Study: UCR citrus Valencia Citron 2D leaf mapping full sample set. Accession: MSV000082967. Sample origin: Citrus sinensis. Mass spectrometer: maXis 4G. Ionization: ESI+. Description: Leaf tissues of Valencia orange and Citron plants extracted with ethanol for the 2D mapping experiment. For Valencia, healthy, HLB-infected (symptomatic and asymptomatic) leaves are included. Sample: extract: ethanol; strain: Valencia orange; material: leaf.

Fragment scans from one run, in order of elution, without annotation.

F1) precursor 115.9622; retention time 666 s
mz,intensity
91.999,100
101.009,26
104.009,76
107.959,11
110.007,29
110.949,32
115.964,47

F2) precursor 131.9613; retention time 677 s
mz,intensity
121.966,100
123.964,11
131.961,34

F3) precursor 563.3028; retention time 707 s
mz,intensity
173.985,2
191.023,3
209.108,2
236.998,2
237.102,2
249.888,2
254.866,3
332.128,2
401.170,3
405.206,5
419.227,4
432.195,3
433.213,7
434.246,6
435.247,12
445.200,3
447.220,8
448.218,6
461.227,5
462.240,2
493.242,2
503.367,2
507.269,3
508.281,2
535.266,10
535.303,8
536.284,3
563.302,100

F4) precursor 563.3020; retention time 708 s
mz,intensity
213.015,2
288.103,2
394.224,2
401.198,2
405.196,2
419.206,2
420.222,3
421.232,2
433.149,2
433.233,7
434.207,3
434.248,6
435.250,10
436.258,4
445.240,4
447.222,11
447.275,2
448.216,3
461.232,5
489.265,2
507.278,5
534.260,3
535.252,4
535.301,10
536.304,6
537.329,2
560.390,2
563.302,100

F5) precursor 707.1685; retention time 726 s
mz,intensity
207.030,3
209.036,3
218.057,3
253.020,5
286.003,4
287.797,4
293.170,4
297.086,5
301.062,4
317.193,4
351.248,8
356.069,4
371.115,4
371.156,4
373.092,7
424.791,4
429.849,4
431.100,7
446.150,4
447.113,4
505.088,5
551.275,4
590.821,3
634.343,5
704.510,3
705.488,4
705.537,4
707.163,100

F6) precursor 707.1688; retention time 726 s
mz,intensity
162.908,3
168.026,4
205.084,4
224.063,5
239.099,3
278.140,4
286.012,3
288.216,5
291.100,4
295.921,4
300.914,3
341.023,4
342.009,4
343.029,3
355.068,8
371.096,8
372.096,4
374.092,3
431.084,3
432.088,4
446.140,3
447.109,4
518.304,3
565.070,4
661.508,3
662.910,4
704.736,3
707.165,100

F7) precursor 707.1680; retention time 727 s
mz,intensity
180.041,4
195.977,5
210.082,3
224.057,3
264.973,3
267.000,4
272.913,4
301.055,6
321.244,3
335.110,3
355.058,5
355.087,6
356.067,4
357.121,3
371.100,10
373.108,3
386.881,4
421.258,3
526.959,3
532.860,3
563.009,4
581.500,3
603.098,4
617.688,3
647.426,4
703.502,3
705.475,5
707.171,100

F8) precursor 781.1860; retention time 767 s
mz,intensity
146.095,4
206.023,3
220.956,3
223.064,4
224.064,3
225.042,3
281.047,4
283.045,3
297.082,4
302.059,3
349.206,4
355.065,6
356.058,4
371.096,11
372.095,8
372.161,3
373.103,9
390.140,3
424.921,4
431.087,5
433.079,3
445.125,4
481.168,3
504.121,4
587.993,3
642.284,3
691.849,3
781.189,100

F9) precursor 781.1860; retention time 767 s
mz,intensity
209.006,4
216.000,6
223.063,5
224.073,4
225.065,4
225.938,5
227.021,4
266.995,5
282.052,8
283.050,4
284.035,6
285.012,4
287.002,4
299.059,12
300.053,4
314.227,5
337.162,5
356.074,5
358.077,4
371.100,10
372.107,13
373.103,7
429.095,4
445.114,6
446.115,5
447.121,4
487.820,4
781.186,100

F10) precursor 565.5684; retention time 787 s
mz,intensity
248.017,3
281.297,23
282.281,74
283.282,13
284.285,3
286.248,5
297.133,3
299.308,18
309.326,24
310.312,100
311.319,17
312.309,3
315.907,4
327.337,21
328.348,3
353.793,4
359.205,3
396.163,3
411.840,4
435.060,4
443.372,5
465.485,5
474.834,4
529.499,3
535.299,4
562.530,4
563.362,3
565.573,93

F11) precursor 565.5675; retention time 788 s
mz,intensity
132.977,3
133.983,3
167.153,3
192.903,3
216.009,4
235.121,2
251.124,2
256.017,4
279.099,2
281.295,9
282.282,60
283.285,9
284.286,3
299.312,13
300.280,3
300.310,4
309.332,9
310.312,100
311.312,5
327.337,9
333.912,3
361.995,2
499.825,2
523.336,2
543.003,2
547.557,3
549.543,2
565.571,85

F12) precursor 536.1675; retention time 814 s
mz,intensity
149.048,16
168.055,8
223.066,24
225.042,17
251.046,10
277.176,8
281.052,32
282.060,13
286.104,8
299.062,100
300.062,26
301.056,8
302.043,11
359.029,12
361.173,10
382.836,11
394.974,8
415.041,17
416.035,10
488.858,10
490.594,11
503.109,54
504.106,35
505.103,15
519.138,49
520.143,20
521.119,24
536.169,96

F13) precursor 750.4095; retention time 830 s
mz,intensity
219.093,7
220.125,3
237.107,3
251.093,3
271.080,3
278.063,2
319.051,3
331.152,7
387.204,4
388.219,4
471.141,4
473.147,3
487.186,3
489.170,3
619.866,3
637.287,4
638.299,3
654.325,4
693.344,10
694.361,7
695.357,5
701.230,2
709.380,100
710.387,48
711.386,21
712.314,3
712.390,14
713.386,5

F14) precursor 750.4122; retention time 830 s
mz,intensity
191.145,3
219.097,2
315.064,5
331.146,6
333.068,4
353.169,2
431.120,3
473.156,2
505.194,3
618.932,2
631.439,2
632.431,2
653.302,3
654.326,2
655.317,2
693.350,10
694.356,3
695.347,3
709.384,100
710.316,3
710.384,36
711.384,50
711.444,3
712.380,10
713.396,5

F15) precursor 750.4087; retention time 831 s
mz,intensity
269.101,3
301.032,2
317.040,2
487.182,5
489.195,2
655.302,2
693.354,9
695.342,6
696.347,3
709.382,100
709.465,3
710.388,43
711.382,44
712.385,17
713.415,2

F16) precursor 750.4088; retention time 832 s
mz,intensity
331.142,4
471.152,6
487.173,3
693.342,7
694.360,6
695.342,3
709.381,100
710.383,34
711.383,37
712.387,16
713.389,3

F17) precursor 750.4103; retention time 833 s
mz,intensity
191.144,6
201.878,3
219.093,7
269.103,3
271.089,3
317.060,4
327.029,3
331.169,4
331.914,3
333.064,3
335.076,4
387.205,5
431.116,5
471.154,4
473.149,4
487.183,8
489.161,4
505.206,3
576.815,3
653.323,5
678.318,3
693.352,15
695.341,9
709.281,3
709.382,100
710.388,38
711.380,24
712.375,12

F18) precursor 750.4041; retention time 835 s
mz,intensity
175.110,5
195.094,4
196.981,4
219.095,5
220.104,4
271.088,5
290.089,3
331.142,4
364.901,3
387.218,3
409.202,4
471.149,7
487.177,4
511.210,4
632.423,5
637.285,4
639.279,4
693.342,18
694.352,9
695.346,9
696.353,3
709.378,100
709.457,5
710.387,39
711.323,5
711.382,41
712.389,11
747.572,5

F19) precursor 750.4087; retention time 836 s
mz,intensity
132.094,4
181.037,4
191.143,8
219.093,6
308.109,4
312.020,4
331.147,4
441.219,4
444.976,4
457.755,4
473.154,4
487.184,6
489.181,4
489.220,4
639.288,6
654.316,5
693.303,4
693.352,6
694.353,4
695.356,13
696.357,4
709.379,100
710.386,47
711.380,27
712.394,8
713.390,4
748.523,4
750.409,4

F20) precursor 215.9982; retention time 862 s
mz,intensity
87.976,19
130.980,5
135.923,9
148.978,12
152.964,5
157.980,6
164.015,6
173.023,9
173.986,100
174.972,7
182.889,3
182.985,6
193.000,4
193.973,7
196.984,5
198.182,7
202.002,6
202.155,6
215.997,24

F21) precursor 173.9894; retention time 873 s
mz,intensity
87.974,10
90.978,7
104.992,19
121.971,10
131.081,14
131.960,15
135.072,13
135.981,6
145.976,15
148.974,28
149.979,10
150.974,100
158.954,13
160.969,86
162.990,17
163.996,23
164.998,8
165.998,15
171.995,12
173.992,48

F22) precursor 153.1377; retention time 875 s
mz,intensity
152.081,4
153.067,4
153.111,10
153.139,100

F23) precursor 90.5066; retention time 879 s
mz,intensity
79.000,13
79.995,8
82.998,3
87.008,5
88.004,100
89.002,36

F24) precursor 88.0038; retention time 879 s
mz,intensity
77.499,100
82.487,17
82.503,20
82.566,17

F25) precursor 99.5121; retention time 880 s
mz,intensity
78.998,17
84.944,6
87.001,2
88.003,27
89.000,11
97.009,100
98.009,18

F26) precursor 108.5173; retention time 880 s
mz,intensity
80.940,7
82.928,5
86.005,9
87.004,32
88.002,7
89.006,10
97.009,18
98.014,100
98.948,19
99.948,6
107.015,16

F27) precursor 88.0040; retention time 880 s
mz,intensity
75.001,78
80.930,38
81.994,100
82.996,63

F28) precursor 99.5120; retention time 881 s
mz,intensity
76.931,4
78.999,12
83.999,14
87.005,19
88.004,80
89.003,20
92.877,9
92.947,5
93.958,9
96.010,8
97.012,100
97.070,11
98.009,19

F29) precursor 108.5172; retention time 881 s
mz,intensity
78.000,55
84.037,14
84.942,20
87.004,64
90.950,19
96.012,31
98.015,100
98.951,18

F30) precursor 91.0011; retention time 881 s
mz,intensity
78.999,19
79.994,3
80.995,2
83.998,5
87.006,6
88.004,100
89.001,11

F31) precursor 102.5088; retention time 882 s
mz,intensity
75.010,4
79.018,49
80.997,3
81.996,19
82.994,6
84.963,4
87.990,2
88.023,100
90.018,8
91.001,36
91.999,12
97.027,25
99.008,4
100.007,5
100.995,4

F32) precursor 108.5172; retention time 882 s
mz,intensity
77.000,12
77.999,40
78.982,12
82.927,15
85.005,16
86.004,24
87.005,100
91.929,11
96.012,24
98.014,16
98.946,10
99.015,9
100.939,13

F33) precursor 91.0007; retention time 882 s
mz,intensity
78.999,35
79.997,9
83.999,25
87.002,21
87.015,11
88.004,100
89.001,13
89.016,9

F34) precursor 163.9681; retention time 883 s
mz,intensity
84.958,16
108.929,4
117.015,8
119.978,24
121.965,84
122.023,9
122.968,7
123.964,18
125.995,5
131.963,18
133.949,9
139.974,10
140.928,5
140.952,30
141.956,13
142.949,8
143.946,10
146.981,8
149.842,11
158.959,21
160.964,6
163.968,100

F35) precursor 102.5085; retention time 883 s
mz,intensity
79.017,75
80.035,9
81.996,10
88.022,100
91.001,44
92.000,22
97.027,33
99.007,9
101.005,10

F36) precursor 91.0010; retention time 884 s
mz,intensity
77.998,18
79.018,25
79.998,23
87.005,40
87.991,40
88.004,100
88.024,49
88.999,43

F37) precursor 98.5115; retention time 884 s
mz,intensity
78.000,50
79.017,17
86.009,14
87.004,100
91.031,12
96.008,72
97.009,35

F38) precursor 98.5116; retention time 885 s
mz,intensity
79.002,8
82.996,9
83.998,8
84.992,8
87.004,56
88.007,19
89.938,5
89.960,7
90.005,7
90.948,9
90.985,11
95.022,9
96.010,100
96.999,12

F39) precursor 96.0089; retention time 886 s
mz,intensity
74.990,11
75.010,7
83.991,18
92.999,100

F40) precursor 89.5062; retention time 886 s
mz,intensity
77.002,3
77.999,11
78.999,4
86.006,7
87.004,100
88.003,7

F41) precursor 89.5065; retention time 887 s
mz,intensity
77.999,17
82.997,2
86.004,5
87.004,100
88.005,3

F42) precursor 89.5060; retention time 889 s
mz,intensity
76.999,3
77.999,18
86.005,8
87.004,100

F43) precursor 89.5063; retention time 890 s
mz,intensity
76.999,3
77.998,16
82.996,7
86.007,10
87.003,100
87.103,2
88.004,3

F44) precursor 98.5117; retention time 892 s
mz,intensity
76.999,8
77.998,13
81.995,6
87.004,100
88.001,7
88.024,8
90.948,8
95.011,6
96.009,96
97.009,11

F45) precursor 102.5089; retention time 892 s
mz,intensity
79.017,64
88.023,100
93.006,13
97.030,11
99.006,13

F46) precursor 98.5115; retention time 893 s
mz,intensity
74.933,5
77.998,23
82.997,13
87.003,100
87.105,5
90.946,18
94.011,5
96.010,54
96.999,6

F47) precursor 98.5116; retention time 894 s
mz,intensity
77.998,15
82.986,4
86.006,2
87.004,100
88.004,4
88.023,3
89.011,3
89.964,3
90.986,5
96.009,79

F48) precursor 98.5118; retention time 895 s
mz,intensity
77.926,4
78.006,6
78.075,2
79.016,3
86.008,18
87.003,100
88.005,14
88.025,3
89.964,3
90.947,10
95.018,6
96.010,55

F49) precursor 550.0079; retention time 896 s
mz,intensity
74.933,5
115.958,18
129.948,8
133.971,13
157.013,6
245.939,18
248.920,5
256.963,7
297.948,7
305.812,6
339.935,6
393.690,5
440.468,5
454.951,5
476.759,5
483.778,8
508.993,6
518.497,7
525.795,8
526.493,6
526.991,100
527.489,15
528.001,8
528.500,5
528.765,10
529.809,10
537.009,7
538.490,16

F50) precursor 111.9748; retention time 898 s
mz,intensity
77.999,26
79.996,3
82.997,5
87.004,100
88.005,18
89.001,2
90.949,6
96.010,20
97.009,8
98.006,3
99.009,3
99.948,15
100.944,8
109.943,3

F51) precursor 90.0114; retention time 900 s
mz,intensity
77.003,13
77.996,14
87.004,100
